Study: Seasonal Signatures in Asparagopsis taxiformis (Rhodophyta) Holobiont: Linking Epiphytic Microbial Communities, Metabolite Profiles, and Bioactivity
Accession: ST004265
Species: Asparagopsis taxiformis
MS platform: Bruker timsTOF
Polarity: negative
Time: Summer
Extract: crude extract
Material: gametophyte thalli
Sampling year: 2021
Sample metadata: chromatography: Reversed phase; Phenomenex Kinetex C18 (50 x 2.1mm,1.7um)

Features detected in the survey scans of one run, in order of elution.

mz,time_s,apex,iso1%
219.015,26,2.3e4,-
206.789,26,2.2e4,-
250.739,26,2.1e4,-
252.737,26,1.5e4,-
168.033,26,1.5e4,-
204.792,26,1.3e4,-
201.004,26,1.3e4,-
162.840,26,1.1e4,-
248.741,26,1.1e4,-
208.787,26,1.0e4,-
253.093,28,1.2e6,10
182.825,28,5.7e5,-
333.019,28,4.1e5,10
141.017,28,3.4e5,-
184.823,28,2.9e5,-
180.827,28,2.9e5,-
138.875,28,2.7e5,-
136.877,28,1.9e5,-
124.991,28,1.5e5,-
127.001,28,1.1e5,-
160.922,28,7.2e4,-
162.920,28,6.7e4,-
140.872,28,6.4e4,-
223.020,28,5.9e4,7
240.784,28,5.1e4,-
284.733,28,4.4e4,-
286.731,28,4.1e4,-
242.781,28,3.8e4,-
196.834,28,3.6e4,-
102.957,28,3.5e4,-
209.004,28,3.3e4,-
198.976,28,2.8e4,-
152.937,28,2.6e4,-
201.858,28,2.5e4,-
298.742,28,2.5e4,-
238.786,28,2.5e4,-
198.884,28,2.4e4,-
344.689,28,2.4e4,-
154.932,28,2.3e4,-
194.836,28,2.3e4,-
